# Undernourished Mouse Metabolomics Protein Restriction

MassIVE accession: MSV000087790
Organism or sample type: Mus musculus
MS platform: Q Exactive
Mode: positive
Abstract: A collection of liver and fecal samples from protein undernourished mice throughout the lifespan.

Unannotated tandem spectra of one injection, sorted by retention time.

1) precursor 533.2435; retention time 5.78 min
mz,intensity
56.050,86
84.046,422
88.041,234
105.071,98
119.087,83
126.024,223
130.052,999
462.273,156
480.284,106
533.242,97

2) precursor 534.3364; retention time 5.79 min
mz,intensity
81.071,107
84.046,493
88.041,286
105.071,109
119.087,108
126.024,378
130.052,999
131.055,186
462.273,119
463.278,213

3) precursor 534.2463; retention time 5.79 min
mz,intensity
81.071,89
84.046,417
88.041,265
105.072,108
119.088,87
126.024,286
130.052,999
131.056,148
462.271,93
463.276,125

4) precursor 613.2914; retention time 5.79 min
mz,intensity
81.071,169
126.024,999
159.119,175
209.135,302
227.147,168
319.246,203
337.257,330
462.273,950
480.284,511
498.295,331

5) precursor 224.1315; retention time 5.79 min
mz,intensity
58.066,172
60.082,85
79.055,250
91.055,205
93.071,783
113.965,85
119.051,99
121.067,263
165.057,411
224.131,999

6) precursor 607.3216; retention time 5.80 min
mz,intensity
106.067,106
120.082,68
124.077,114
148.078,368
166.089,999
180.105,420
273.163,70
291.174,230
301.159,252
303.173,173

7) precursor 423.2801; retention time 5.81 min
mz,intensity
81.071,240
93.071,349
95.087,351
105.071,227
107.087,219
133.103,148
145.103,206
147.119,152
341.252,159
405.269,999

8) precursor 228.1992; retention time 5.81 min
mz,intensity
55.055,339
67.055,545
69.071,285
81.071,563
83.087,402
95.087,999
97.103,238
109.103,519
175.150,515
193.161,254

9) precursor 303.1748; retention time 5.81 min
mz,intensity
96.082,45
120.082,82
121.090,64
124.078,324
138.093,88
166.088,42
180.104,999
215.120,46
243.153,224
303.174,326

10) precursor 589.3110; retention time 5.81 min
mz,intensity
299.143,148
318.165,164
333.188,404
343.169,150
346.196,853
348.211,353
406.219,198
464.224,999
465.231,626
589.309,789

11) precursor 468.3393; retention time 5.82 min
mz,intensity
81.071,148
91.055,120
93.071,211
95.087,238
105.071,149
107.087,146
119.087,120
145.103,139
405.269,999
423.280,575

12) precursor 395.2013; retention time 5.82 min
mz,intensity
107.051,141
120.082,212
124.078,353
198.094,158
212.110,272
226.126,418
254.121,122
271.124,999
272.132,849
395.202,831

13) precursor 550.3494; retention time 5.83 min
mz,intensity
81.071,310
93.071,228
95.087,237
107.087,244
109.103,272
145.103,301
159.119,235
381.320,706
399.331,999
417.342,753

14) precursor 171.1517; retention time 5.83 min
mz,intensity
55.055,193
72.045,973
83.087,273
89.072,999
100.113,62
113.109,38
171.151,879

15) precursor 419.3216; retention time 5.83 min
mz,intensity
57.071,443
71.087,999
85.102,533
121.030,37
127.150,59
130.052,43
144.050,63
149.025,878
167.036,34
231.146,58

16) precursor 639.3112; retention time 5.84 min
mz,intensity
124.077,87
180.104,55
214.149,43
227.121,38
241.137,48
273.163,119
301.159,999
413.177,45
429.172,60
431.187,311

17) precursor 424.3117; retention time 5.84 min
mz,intensity
81.071,313
93.071,409
95.087,422
105.071,293
107.087,269
119.087,191
145.103,247
371.263,236
405.269,415
406.272,999

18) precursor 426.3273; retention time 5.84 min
mz,intensity
81.071,128
93.071,139
95.087,108
105.071,145
107.087,132
119.087,150
133.103,112
145.103,92
355.268,999
373.278,583

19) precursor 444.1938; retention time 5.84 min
mz,intensity
56.051,117
84.046,499
88.040,71
91.056,35
97.012,173
117.072,56
123.028,45
130.052,999
221.139,186
281.161,68

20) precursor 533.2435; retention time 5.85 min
mz,intensity
81.071,85
84.046,391
88.040,225
93.071,87
105.071,118
119.087,87
126.024,275
130.052,999
462.273,220
480.284,119

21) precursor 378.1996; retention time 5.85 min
mz,intensity
56.050,51
74.007,55
84.046,176
88.041,999
112.041,48
120.013,37
120.997,37
130.052,796
162.024,118

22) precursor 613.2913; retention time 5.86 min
mz,intensity
126.024,999
157.103,168
159.119,157
209.135,310
227.147,175
319.246,230
337.257,306
462.273,907
480.284,486
498.294,290

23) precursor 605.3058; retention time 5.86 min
mz,intensity
120.083,419
134.098,271
166.089,372
179.096,186
180.104,245
289.159,216
299.144,339
301.159,999
305.155,214
468.219,511

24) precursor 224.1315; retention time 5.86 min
mz,intensity
58.066,143
60.082,103
79.055,237
91.056,230
93.071,684
113.965,83
119.051,79
121.067,220
165.057,368
224.131,999

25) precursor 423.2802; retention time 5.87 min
mz,intensity
81.071,192
93.071,331
95.087,299
105.071,172
107.087,203
119.087,133
133.103,138
145.103,158
341.252,144
405.269,999

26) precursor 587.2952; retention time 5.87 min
mz,intensity
239.121,103
240.129,143
256.124,78
271.148,86
299.143,999
344.183,80
346.197,58
462.208,122
463.215,57
587.295,738

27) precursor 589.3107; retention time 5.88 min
mz,intensity
211.126,141
299.143,270
318.165,133
333.188,553
346.196,844
348.212,386
406.218,235
464.225,999
465.232,581
589.310,972

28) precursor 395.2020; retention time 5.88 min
mz,intensity
79.055,140
107.051,135
120.083,182
124.077,287
198.094,150
212.110,430
226.126,539
271.124,999
272.132,738
395.202,890

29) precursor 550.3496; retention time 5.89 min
mz,intensity
81.071,316
93.071,315
95.087,250
107.087,337
109.103,275
145.103,268
159.119,264
381.319,724
399.331,999
417.342,891

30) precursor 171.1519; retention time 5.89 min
mz,intensity
55.055,189
72.045,999
83.087,300
89.072,834
100.114,71
171.152,813

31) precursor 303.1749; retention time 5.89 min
mz,intensity
96.082,37
110.098,36
120.082,119
121.090,53
124.077,279
138.093,85
180.104,999
243.153,174
257.132,33
303.174,331

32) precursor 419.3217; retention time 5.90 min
mz,intensity
57.071,550
71.087,999
85.102,590
121.030,56
127.150,59
142.081,36
149.025,913
154.020,40
195.128,41
351.231,42

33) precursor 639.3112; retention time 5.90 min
mz,intensity
124.077,80
180.104,67
227.121,44
242.145,39
273.164,98
301.159,999
302.164,44
413.177,104
429.172,44
431.186,286

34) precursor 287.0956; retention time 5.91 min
mz,intensity
67.019,50
91.055,74
111.046,39
119.051,188
123.046,48
147.046,474
167.036,999
287.095,923

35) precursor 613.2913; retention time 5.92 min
mz,intensity
107.087,165
126.024,999
159.119,181
209.135,301
227.146,177
319.247,167
337.257,277
462.273,853
480.285,493
498.295,318

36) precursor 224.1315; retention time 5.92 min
mz,intensity
58.066,163
60.082,77
79.055,222
91.056,197
93.071,673
113.965,62
119.051,71
121.066,234
165.057,322
224.131,999

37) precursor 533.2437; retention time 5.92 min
mz,intensity
84.046,316
88.041,187
91.056,92
105.071,103
107.087,83
119.087,113
126.024,313
130.052,999
462.273,252
480.283,167

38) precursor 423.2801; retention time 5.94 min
mz,intensity
81.071,220
93.071,304
95.087,264
105.071,204
107.087,168
119.087,153
133.103,199
145.103,145
341.252,148
405.269,999

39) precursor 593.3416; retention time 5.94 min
mz,intensity
120.082,47
124.077,202
136.078,49
138.093,64
164.073,39
180.104,999
303.174,473
343.170,32
468.255,60

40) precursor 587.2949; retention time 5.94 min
mz,intensity
211.125,58
239.122,104
240.128,84
256.123,62
299.143,999
344.181,98
462.206,120
463.217,105
464.222,52
587.294,697

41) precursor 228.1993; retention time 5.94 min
mz,intensity
55.055,290
67.055,446
69.071,270
81.071,500
83.087,273
95.087,999
97.102,240
109.103,460
175.151,559
193.161,215

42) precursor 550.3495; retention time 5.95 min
mz,intensity
81.071,290
95.087,190
107.087,239
109.103,317
119.087,190
145.103,240
159.119,233
381.320,680
399.331,999
417.341,782

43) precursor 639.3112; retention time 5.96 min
mz,intensity
124.077,121
180.104,124
229.137,79
241.136,112
273.164,142
301.159,999
302.165,81
413.176,168
429.172,107
431.189,254

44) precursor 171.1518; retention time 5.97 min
mz,intensity
55.055,277
72.045,950
83.087,318
89.072,966
100.113,91
130.839,34
171.152,999

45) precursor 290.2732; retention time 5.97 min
mz,intensity
56.051,94
57.071,87
58.066,55
71.086,32
74.061,98
88.077,303
118.088,52
122.083,55
242.251,358
290.273,999

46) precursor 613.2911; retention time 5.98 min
mz,intensity
105.071,160
126.024,999
157.103,187
209.135,340
227.146,162
319.246,195
337.257,270
462.274,936
480.284,499
498.295,296

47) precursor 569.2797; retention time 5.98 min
mz,intensity
67.055,107
79.055,130
81.071,96
88.041,999
91.056,166
93.071,84
105.071,90
119.087,93
480.230,75
569.278,84

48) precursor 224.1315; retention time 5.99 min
mz,intensity
58.066,122
60.082,75
79.055,223
91.056,197
93.071,731
113.965,62
119.051,65
121.067,211
165.057,377
224.131,999

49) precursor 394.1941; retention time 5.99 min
mz,intensity
198.095,99
199.089,73
213.105,82
229.137,98
272.119,74
273.127,149
287.142,67
288.150,235
321.163,154
394.193,999

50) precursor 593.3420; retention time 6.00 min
mz,intensity
120.082,44
124.078,206
136.078,39
138.093,73
164.073,34
180.104,999
303.174,460
468.255,43

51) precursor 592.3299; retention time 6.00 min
mz,intensity
124.077,146
136.078,102
164.073,90
180.104,999
181.108,209
301.159,156
303.174,276
304.178,106
343.170,139
344.175,123

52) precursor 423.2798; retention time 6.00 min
mz,intensity
81.071,295
93.071,294
95.087,367
105.071,194
107.087,229
121.103,170
131.088,140
135.119,176
147.119,152
405.269,999

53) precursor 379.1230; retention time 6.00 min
mz,intensity
107.051,257
141.020,40
147.046,46
153.020,116
165.021,999
183.032,245
273.079,279
285.080,695

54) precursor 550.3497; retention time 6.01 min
mz,intensity
67.055,254
81.071,294
95.087,275
109.103,380
119.087,263
145.104,302
159.119,337
381.320,733
399.331,999
417.341,804

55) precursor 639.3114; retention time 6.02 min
mz,intensity
124.078,289
227.121,110
229.137,99
257.132,120
273.164,167
301.159,999
429.171,440
431.188,281
516.237,110
639.311,170

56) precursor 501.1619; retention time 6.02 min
mz,intensity
107.051,999
123.045,71
151.041,93
165.020,157
177.021,202
195.032,256
271.064,97
313.074,134
395.117,126
407.117,180

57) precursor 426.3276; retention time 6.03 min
mz,intensity
93.071,172
95.087,170
105.071,164
107.087,152
119.087,145
133.103,171
147.119,187
159.119,151
355.267,616
373.278,999

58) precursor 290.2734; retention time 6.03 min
mz,intensity
56.050,76
57.071,80
58.066,62
71.086,30
74.061,100
88.077,310
118.088,57
122.083,34
242.251,361
290.273,999

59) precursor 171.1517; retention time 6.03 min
mz,intensity
55.055,190
72.045,999
83.087,268
89.072,779
100.114,66
171.152,739

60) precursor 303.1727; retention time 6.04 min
mz,intensity
95.087,32
120.082,91
121.091,50
124.077,255
138.093,101
180.104,999
243.152,112
251.976,32
303.173,177

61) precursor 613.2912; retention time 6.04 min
mz,intensity
105.071,153
126.024,999
157.103,164
209.135,269
227.146,193
319.246,181
337.256,280
462.273,959
480.284,523
498.295,314

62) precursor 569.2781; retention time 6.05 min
mz,intensity
67.055,139
70.030,99
79.055,151
81.071,100
88.041,999
91.055,142
93.071,142
105.071,118
107.087,96
119.087,125

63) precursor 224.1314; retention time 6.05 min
mz,intensity
58.066,130
60.082,90
79.055,233
91.055,179
93.071,666
113.965,98
119.051,66
121.066,212
165.057,325
224.131,999

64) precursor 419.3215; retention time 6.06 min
mz,intensity
57.071,520
71.087,999
85.102,535
127.150,53
130.067,132
149.026,760
204.113,32
282.318,31
289.159,36
290.161,38

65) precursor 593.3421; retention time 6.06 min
mz,intensity
120.083,42
124.078,198
136.078,36
138.093,62
164.073,30
180.104,999
303.174,477
468.255,41

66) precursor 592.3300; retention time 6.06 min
mz,intensity
124.077,206
136.077,90
138.094,63
164.073,94
180.104,999
181.108,68
303.174,482
343.170,183
344.173,137
468.254,57

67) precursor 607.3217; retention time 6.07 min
mz,intensity
106.067,106
124.078,57
138.093,52
148.078,405
166.089,999
180.104,200
273.164,60
291.174,278
301.158,133
303.174,69

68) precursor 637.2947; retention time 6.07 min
mz,intensity
81.071,76
241.137,122
255.152,67
273.164,169
299.143,168
301.159,999
429.171,68
431.189,120
475.537,73
637.298,161

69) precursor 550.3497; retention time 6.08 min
mz,intensity
81.071,336
95.087,257
105.072,227
107.087,283
109.103,307
145.103,340
171.119,223
381.320,800
399.331,999
417.342,843

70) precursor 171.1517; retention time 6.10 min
mz,intensity
55.055,201
72.045,999
83.087,260
89.072,765
100.113,91
171.152,777

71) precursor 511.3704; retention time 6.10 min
mz,intensity
69.071,146
81.071,349
93.071,220
95.087,193
107.087,194
109.103,540
127.114,155
135.119,221
153.129,229
165.093,999

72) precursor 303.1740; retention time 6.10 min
mz,intensity
81.071,30
96.082,43
120.082,91
124.078,288
138.093,109
180.104,999
243.152,283
303.173,316

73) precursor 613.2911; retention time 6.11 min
mz,intensity
126.024,957
145.103,172
159.119,182
209.135,355
227.146,202
319.246,200
337.257,301
462.274,999
480.284,571
498.295,320

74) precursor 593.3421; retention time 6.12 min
mz,intensity
120.083,42
124.077,210
136.078,37
138.093,74
180.104,999
303.174,525
468.255,47

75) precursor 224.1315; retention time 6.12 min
mz,intensity
58.066,155
60.082,75
79.055,245
91.055,228
93.071,785
113.965,92
119.051,79
121.067,205
165.057,399
224.131,999

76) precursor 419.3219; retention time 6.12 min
mz,intensity
57.071,513
71.087,999
85.102,534
95.086,42
121.030,45
127.150,66
130.067,55
149.026,824
165.093,191
323.728,48

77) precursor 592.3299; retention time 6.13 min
mz,intensity
124.078,145
136.078,160
164.073,186
180.105,999
181.108,165
301.159,141
303.174,271
343.169,490
344.172,255
592.330,122

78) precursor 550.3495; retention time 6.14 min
mz,intensity
81.071,273
93.071,231
95.087,279
107.087,267
109.103,341
145.103,331
159.120,267
381.320,717
399.331,999
417.341,881

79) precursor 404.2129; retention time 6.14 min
mz,intensity
69.035,138
83.050,43
85.029,40
91.056,31
93.071,193
105.071,999
111.046,37
121.067,356
129.056,37
147.067,42

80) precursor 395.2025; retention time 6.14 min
mz,intensity
107.051,231
120.082,144
124.077,213
212.110,316
226.126,325
229.137,269
271.124,890
272.132,588
289.159,484
395.202,999

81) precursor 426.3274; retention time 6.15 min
mz,intensity
93.071,102
95.087,126
105.072,111
107.087,105
119.087,127
133.103,118
145.103,141
159.119,106
355.268,999
373.278,570

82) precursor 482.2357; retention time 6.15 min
mz,intensity
96.082,80
124.077,50
134.062,163
152.073,704
194.084,342
229.137,293
273.163,83
289.159,684
301.159,999
482.235,96

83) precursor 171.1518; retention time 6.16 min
mz,intensity
55.055,245
72.045,999
83.087,310
89.072,870
100.113,52
171.151,794

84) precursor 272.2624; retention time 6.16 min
mz,intensity
55.055,136
56.050,129
57.071,82
67.055,106
69.071,149
81.071,112
82.066,81
95.087,94
224.241,122
254.251,999

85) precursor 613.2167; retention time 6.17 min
mz,intensity
126.024,995
157.103,196
159.119,187
199.151,177
209.135,287
319.246,195
337.257,253
462.273,999
480.284,491
498.295,298

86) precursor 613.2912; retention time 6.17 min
mz,intensity
105.071,170
126.024,975
159.119,180
209.135,311
227.146,179
319.246,206
337.257,271
462.273,999
480.284,552
498.295,341

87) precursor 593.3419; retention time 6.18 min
mz,intensity
120.083,48
124.077,213
138.093,77
164.073,31
180.104,999
303.174,559
343.169,31
468.255,47

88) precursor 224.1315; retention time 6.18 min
mz,intensity
58.066,134
60.082,99
79.055,262
91.056,220
93.071,712
113.965,97
119.051,90
121.067,215
165.057,396
224.131,999

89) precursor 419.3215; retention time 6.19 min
mz,intensity
57.071,545
71.087,965
85.102,658
127.150,73
130.067,48
146.126,42
149.025,999
165.093,60
167.036,62
385.816,39

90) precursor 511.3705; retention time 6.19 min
mz,intensity
69.071,181
81.071,278
93.071,162
95.087,204
105.072,151
107.087,204
109.103,292
123.118,141
165.093,999
205.125,169

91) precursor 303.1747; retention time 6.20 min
mz,intensity
96.082,52
120.082,97
121.090,52
124.078,368
138.093,80
180.105,999
215.119,54
243.152,288
257.133,60
303.175,541

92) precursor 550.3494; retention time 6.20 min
mz,intensity
81.071,304
95.087,242
105.071,213
107.087,221
109.103,345
145.104,271
159.119,197
381.320,858
399.331,999
417.341,867

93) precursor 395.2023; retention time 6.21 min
mz,intensity
107.050,263
124.077,261
198.094,138
212.111,268
226.126,386
229.137,313
271.124,999
272.132,636
289.158,527
395.202,968

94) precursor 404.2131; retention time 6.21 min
mz,intensity
69.035,126
79.055,32
83.050,54
93.071,206
105.071,999
111.045,43
121.066,374
130.052,84
147.067,58
267.126,52

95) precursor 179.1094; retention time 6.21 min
mz,intensity
57.035,999
105.071,47
133.066,57
133.086,36
151.078,232
179.109,827

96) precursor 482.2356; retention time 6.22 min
mz,intensity
96.082,93
134.062,187
152.073,813
194.084,361
229.136,388
271.149,62
273.164,90
289.159,759
301.159,999
482.234,139

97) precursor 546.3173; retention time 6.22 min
mz,intensity
81.071,179
95.087,140
97.102,167
119.087,164
145.103,201
157.104,136
159.119,187
395.300,312
413.310,999
466.358,658

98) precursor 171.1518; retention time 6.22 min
mz,intensity
55.055,231
72.045,999
83.087,248
89.072,899
100.113,81
117.141,32
126.002,30
171.152,896

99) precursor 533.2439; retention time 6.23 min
mz,intensity
81.071,103
84.046,391
88.041,261
95.087,96
105.071,135
126.024,462
130.052,999
159.119,113
462.275,249
480.284,124

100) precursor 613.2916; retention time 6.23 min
mz,intensity
126.024,999
145.103,161
157.103,203
159.119,182
209.135,293
319.247,179
337.257,287
462.274,992
480.284,486
498.295,313
